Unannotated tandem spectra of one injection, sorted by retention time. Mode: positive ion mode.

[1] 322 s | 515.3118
262.223:18;261.221:100;243.211:21;187.145:11;173.132:16;163.148:15;161.133:14;159.114:14;149.131:20;147.116:13;145.101:9;135.116:25;131.085:14;121.101:15;119.083:10;109.099:14;107.083:15;93.070:11

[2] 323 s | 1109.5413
1109.551:15;636.284:4;614.264:6;613.257:13;601.252:4;598.266:5;597.245:16;596.249:27;596.170:4;595.246:100;553.289:4;539.280:4;530.317:6;496.338:7;331.283:10;313.275:24;239.237:14;184.074:13

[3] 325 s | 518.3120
518.318:5;460.249:5;459.247:15;337.271:3;314.275:8;313.273:36;185.074:3;184.072:100;146.981:28;124.998:5;104.105:16

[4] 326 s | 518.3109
460.252:5;459.248:23;314.277:9;313.273:51;257.246:4;240.099:5;185.075:3;184.073:100;146.981:46;124.999:7;104.105:18;86.094:6

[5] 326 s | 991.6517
497.344:11;496.339:44;185.076:5;184.073:100

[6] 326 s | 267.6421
240.103:9;216.976:45;198.970:35;192.958:11;190.962:45;185.072:13;184.073:100;180.957:11;172.953:27;166.060:9;162.944:14;154.939:9;136.929:43;124.999:65;118.916:9;112.992:11;104.105:21;86.094:27

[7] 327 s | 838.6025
822.614:11;821.613:11;820.612:28;519.329:13;518.318:41;496.339:25;459.251:31;261.223:38;256.207:17;255.208:100;240.102:12;184.071:95;161.133:35;147.114:15;146.978:12;121.100:17;114.086:12;104.107:37

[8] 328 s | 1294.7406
838.654:18;519.343:24;518.321:32;496.342:31;459.250:21;423.273:28;417.353:33;416.351:100;399.345:20;398.352:34;273.226:52;261.215:28;255.209:47;184.071:66;161.129:16;149.137:17;145.052:22;104.105:30

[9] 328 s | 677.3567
675.330:4;517.311:5;516.317:21;515.319:100;515.250:4;417.348:6;416.303:3;353.259:3;347.173:5;347.093:8;313.280:4;311.917:4;269.045:5;184.077:4;133.962:4;97.032:4;95.082:4

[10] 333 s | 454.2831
314.273:24;313.274:100;283.279:5;282.277:22;239.238:5;216.060:7;198.050:4;155.010:7;95.084:3

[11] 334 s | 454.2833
315.276:4;314.276:23;313.272:100;283.281:3;282.277:24;239.239:3;155.010:5

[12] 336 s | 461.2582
336.266:11;335.257:100;261.220:15;243.205:9;183.042:14;155.010:24;149.132:10;135.114:16;133.099:11;127.016:22;123.113:9;121.099:22;109.098:15;105.068:13;98.985:27;95.082:14;93.070:15;81.067:10

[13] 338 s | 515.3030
479.334:4;478.328:15;478.262:4;460.253:5;459.248:100;449.199:4;334.960:3;313.272:31;240.099:6;216.978:7;198.967:4;184.072:8;146.981:20;104.106:50;86.095:5

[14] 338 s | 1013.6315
520.331:4;519.325:26;518.321:100;496.337:4;460.252:8;459.248:34;104.105:28

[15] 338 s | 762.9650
534.285:4;519.324:7;518.321:22;515.817:4;515.313:8;496.338:9;479.330:5;478.326:19;478.262:5;460.251:4;459.248:32;449.200:4;313.274:11;240.097:3;198.090:4;184.072:15;105.108:3;104.106:100

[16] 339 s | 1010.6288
926.521:4;763.478:3;762.982:5;519.324:15;518.322:100;515.313:5;510.355:8;496.339:5;460.251:5;459.248:38;104.105:47

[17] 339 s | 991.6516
498.345:4;497.342:28;496.339:100;478.329:6;184.072:22;104.105:10

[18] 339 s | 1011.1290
926.517:3;762.979:5;519.324:19;518.320:100;515.314:5;510.356:7;496.340:4;460.251:6;459.248:37;104.105:45

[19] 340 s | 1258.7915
1014.658:10;1013.652:24;1012.157:7;1011.650:20;1011.149:34;1010.652:32;926.517:7;763.980:7;763.482:13;762.978:19;519.324:16;518.320:71;515.817:8;515.313:13;510.356:21;496.341:10;459.247:16;104.105:100

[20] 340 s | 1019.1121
991.677:4;673.247:3;653.357:5;552.262:4;550.257:5;520.332:10;519.325:15;518.321:13;498.343:4;497.342:29;496.339:100;479.327:4;478.329:11;461.253:5;460.252:7;459.248:7;184.072:39;104.106:39

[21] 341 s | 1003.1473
991.672:10;520.328:4;519.326:19;518.321:73;510.351:7;498.344:4;497.343:30;496.339:100;478.328:8;460.252:6;459.248:32;184.072:30;104.105:45

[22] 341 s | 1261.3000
1015.667:6;1014.659:14;1013.657:27;1011.647:8;1011.146:12;1010.650:9;926.519:7;762.982:8;599.439:6;519.326:33;518.321:100;511.355:7;510.354:22;497.339:5;496.337:20;459.248:27;105.109:7;104.105:86

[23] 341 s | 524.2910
496.336:12;496.233:8;494.233:13;479.332:14;478.330:33;419.254:6;313.274:10;282.006:9;274.001:6;257.999:6;256.003:8;240.099:9;214.937:7;185.077:10;184.072:100;163.016:11;104.105:28;86.093:6

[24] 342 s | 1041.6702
1041.683:11;548.358:6;547.357:30;546.355:97;528.344:5;519.329:5;518.323:15;498.343:4;497.345:26;496.339:100;478.328:7;460.248:3;459.247:8;184.072:49;104.105:35

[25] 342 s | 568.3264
511.275:4;510.263:31;509.263:100;465.238:4;363.288:9;184.072:44;146.980:18;104.105:28

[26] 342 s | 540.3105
529.347:14;528.349:22;499.214:21;481.198:13;478.331:18;459.249:12;449.201:17;363.225:11;345.209:23;334.962:15;313.276:22;254.996:13;240.098:14;216.976:16;198.969:24;184.072:77;124.997:11;104.106:100

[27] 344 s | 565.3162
510.269:7;509.264:100;509.190:6;499.240:6;393.234:5;363.280:7;345.219:10;285.165:6;277.164:5;184.073:22;146.981:22;104.104:42

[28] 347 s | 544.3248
485.264:11;340.292:5;339.288:18;185.076:4;184.073:100;146.980:21;124.999:5;104.106:11

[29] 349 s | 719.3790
622.024:23;544.324:14;492.258:33;491.259:100;485.266:14;469.209:39;454.134:13;426.085:13;307.219:14;251.127:22;240.104:15;184.073:44;127.035:15;91.036:16

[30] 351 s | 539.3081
539.316:100;259.073:2;235.124:3;226.041:2;184.070:13;104.103:3;95.056:2

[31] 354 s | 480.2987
340.293:24;339.288:100;309.302:3;308.294:22;265.254:3;155.011:4;109.099:4;95.085:3

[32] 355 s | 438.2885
420.298:9;364.253:7;339.227:8;302.153:5;285.297:7;284.292:26;267.289:33;266.284:100;212.987:5;155.010:20;107.088:5

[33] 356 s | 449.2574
338.274:31;337.274:100;263.234:11;245.224:10;189.166:5;187.036:7;177.164:6;169.027:10;163.152:6;145.101:5;137.133:10;135.115:9;133.100:16;119.084:5;112.998:33;107.088:8;95.085:11;91.050:5

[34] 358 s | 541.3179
504.348:12;504.285:3;486.269:7;485.264:100;475.210:11;339.289:22;339.224:3;240.099:6;216.982:4;184.071:10;146.980:11;104.106:45;86.095:3

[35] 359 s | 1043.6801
544.330:4;524.364:4;523.358:25;522.354:100;504.344:7;184.074:26;104.106:15

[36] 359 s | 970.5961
545.343:4;544.343:5;524.363:3;523.362:22;522.357:100;504.336:7;185.083:4;184.072:52;104.104:26

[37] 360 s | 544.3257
504.342:4;487.266:4;486.266:26;485.263:100;441.236:3;340.292:5;339.288:20;184.073:15;146.981:19;104.105:36;86.095:3

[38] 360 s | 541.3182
505.346:3;504.345:15;504.277:4;486.267:6;485.263:100;475.213:8;339.289:23;339.220:4;240.100:5;216.978:6;184.072:10;146.981:14;104.105:43;86.095:3

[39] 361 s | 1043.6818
524.360:4;523.359:26;522.355:100;504.345:6;184.073:27;104.105:15

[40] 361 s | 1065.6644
546.343:6;545.341:27;544.337:100;522.354:3;486.265:10;485.264:39;104.105:31

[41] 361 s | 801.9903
545.335:6;544.334:26;541.327:5;522.362:9;505.345:4;504.341:18;486.262:9;485.264:37;475.217:4;339.287:13;258.108:3;240.106:4;198.100:3;184.072:14;146.979:4;105.108:12;104.106:100

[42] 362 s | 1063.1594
545.340:18;544.337:100;536.371:4;522.357:9;486.263:8;485.263:35;184.068:3;105.108:4;104.106:42

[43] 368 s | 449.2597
338.275:11;337.270:67;263.235:10;235.127:6;170.030:11;169.024:58;144.097:9;131.085:5;119.085:5;112.998:100;111.118:9;109.100:24;105.065:6;95.085:19;93.067:15;85.022:10;81.066:7;81.054:7

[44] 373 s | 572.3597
572.367:11;258.110:3;185.074:6;184.073:100;104.104:16

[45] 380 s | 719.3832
717.362:15;539.376:13;521.301:12;520.305:15;519.295:32;442.173:11;441.175:100;281.177:22;257.072:13;145.096:11;135.027:11

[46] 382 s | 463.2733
338.276:36;337.271:100;263.235:18;201.054:9;189.164:7;183.047:10;175.143:11;161.133:7;155.008:15;149.132:8;147.113:11;133.102:11;127.014:32;119.087:9;109.101:23;98.984:36;97.098:9;95.085:9

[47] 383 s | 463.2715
338.276:12;337.273:100;263.237:8;201.051:5;183.041:10;175.151:5;163.148:4;161.133:5;155.010:21;133.101:8;127.015:21;121.097:5;119.085:7;111.118:5;98.981:13;95.085:15;91.051:5;81.070:8

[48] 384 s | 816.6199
798.612:50;577.128:53;526.248:41;501.231:40;489.369:46;401.282:48;383.285:49;355.155:43;337.209:51;256.215:84;255.212:100;239.239:56;209.113:51;97.017:41

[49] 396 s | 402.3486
397.962:11;393.972:10;375.957:11;373.965:11;353.958:10;331.952:11;321.208:7;284.268:10;283.263:100;247.932:11;229.922:9;150.954:7;149.988:9;148.961:9;135.971:10;133.968:13;117.962:9;115.963:14

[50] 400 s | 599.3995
507.347:7;427.285:10;419.291:7;328.234:8;299.204:10;247.169:13;231.142:7;222.158:12;221.152:100;211.148:9;203.142:29;195.119:10;185.130:9;166.093:8;165.090:40;159.117:9;147.084:11;145.098:11

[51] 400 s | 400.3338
373.961:21;371.965:12;353.956:11;341.262:12;339.221:23;298.975:12;283.265:33;254.927:13;247.932:20;150.956:11;149.983:11;144.099:28;133.973:29;117.959:24;116.971:19;115.960:45;95.081:18;85.026:100

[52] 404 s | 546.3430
538.033:5;488.284:9;487.280:41;449.196:5;343.289:6;342.308:14;341.307:100;267.272:7;240.096:13;184.072:13;164.998:8;158.059:4;146.982:98;125.000:4;104.104:9

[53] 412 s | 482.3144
342.309:31;341.303:100;311.309:7;310.309:14;155.006:5;139.007:3;95.086:7

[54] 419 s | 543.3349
507.365:6;506.362:23;506.304:4;488.297:6;487.279:100;477.227:6;465.233:3;443.254:4;341.305:24;334.958:7;254.995:5;240.102:6;216.979:8;198.968:7;184.072:6;146.982:18;146.961:4;104.105:65

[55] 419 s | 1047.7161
1047.731:11;526.374:4;525.376:27;524.370:100;506.358:4;184.073:22;104.105:14

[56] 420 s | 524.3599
506.360:3;341.304:3;185.075:5;184.072:100;124.998:5;104.105:16

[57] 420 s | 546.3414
506.364:4;489.288:4;488.282:23;487.280:100;443.251:3;342.309:7;341.304:22;184.073:4;146.981:20;104.106:35

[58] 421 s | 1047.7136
526.380:4;525.374:27;524.371:100;506.360:6;184.072:23;104.105:11

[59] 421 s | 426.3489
324.321:20;313.274:7;311.220:9;265.253:10;255.157:9;247.238:16;209.191:8;184.075:8;163.146:10;162.112:9;153.126:10;149.131:13;145.100:7;144.099:42;135.113:8;111.117:11;97.099:8;85.027:100

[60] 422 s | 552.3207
524.370:11;524.261:8;522.268:6;507.360:13;506.366:14;352.973:3;314.030:5;282.008:6;274.000:3;272.972:5;258.002:7;256.004:5;254.962:4;240.103:9;185.080:5;184.072:100;104.104:19;86.095:3

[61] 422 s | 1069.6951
548.356:7;547.361:28;546.353:100;546.293:4;546.262:4;538.387:6;525.390:3;524.368:10;488.283:5;487.276:41;487.223:5;341.311:3;184.073:18;104.106:50

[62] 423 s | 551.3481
551.356:100;548.042:5;524.270:3;506.361:6;300.023:7;281.996:4;186.079:4;185.069:4;184.072:82;171.061:5;139.042:4;112.989:4;104.109:6;102.950:3;80.052:3

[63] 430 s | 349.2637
254.933:4;193.158:13;180.148:13;179.142:100;147.111:4;123.076:7;109.100:4

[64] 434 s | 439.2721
437.195:5;358.206:6;339.223:8;335.192:14;318.191:8;317.176:16;314.272:25;313.275:100;311.144:6;257.245:5;239.233:8;184.045:5;183.039:48;156.010:6;155.010:62;127.012:10;109.100:7;98.981:41

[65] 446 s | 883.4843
542.398:21;541.385:89;336.264:19;335.257:100;282.177:21;281.174:64;263.224:5;207.139:27;183.143:5;172.117:7;171.113:10;162.134:7;151.150:5;147.114:8;95.087:6;93.066:5

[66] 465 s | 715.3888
715.399:100;492.269:9;491.259:35;467.216:5;465.214:12;306.278:5;283.145:5;109.099:5

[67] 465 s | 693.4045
691.395:29;622.022:7;540.008:6;514.364:19;513.359:49;308.227:15;307.227:100;282.175:9;281.175:60;215.177:6;207.137:19;189.132:8;171.117:15;161.091:8;147.119:18;135.116:8;133.101:7;129.070:6

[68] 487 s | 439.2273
437.196:7;355.211:8;339.214:9;338.211:18;337.202:100;320.193:6;319.196:33;197.049:5;183.042:5;164.981:5;133.086:5;106.949:5

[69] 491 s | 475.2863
364.181:11;363.170:62;363.112:5;308.111:14;307.108:88;307.073:5;307.037:8;273.878:5;252.053:8;251.046:100;200.984:5;175.016:14

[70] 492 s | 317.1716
297.137:41;279.119:36;277.109:57;245.104:100;243.104:44;231.117:33;203.059:44;189.027:43;188.078:30;171.081:27;165.007:57;146.994:69;145.059:34;128.985:32;110.974:44

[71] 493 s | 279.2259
191.146:10;187.146:12;161.134:8;145.102:9;135.114:8;133.103:9;131.084:22;123.115:30;121.099:22;109.099:64;107.083:10;105.070:11;95.084:100;93.066:17;91.051:18;81.069:29;79.057:10;77.035:9

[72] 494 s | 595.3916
336.193:11;335.188:68;318.183:21;317.178:100

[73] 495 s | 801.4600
639.460:19;551.273:35;541.396:18;520.269:22;492.258:27;491.263:100;350.689:19;255.058:18;217.121:23;209.072:21;138.136:19;123.043:20

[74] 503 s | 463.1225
356.071:5;302.062:6;301.064:10;300.062:27;299.062:99;285.010:16;283.034:11;281.054:14;268.003:4;266.995:9;227.028:6;226.043:21;225.043:100;224.066:7;223.064:37;209.081:4;209.011:7;207.030:16

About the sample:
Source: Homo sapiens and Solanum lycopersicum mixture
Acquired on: maXis
Serum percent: 75
Extract: 70/30 methanol/water, SPE Oasis HLB
Material: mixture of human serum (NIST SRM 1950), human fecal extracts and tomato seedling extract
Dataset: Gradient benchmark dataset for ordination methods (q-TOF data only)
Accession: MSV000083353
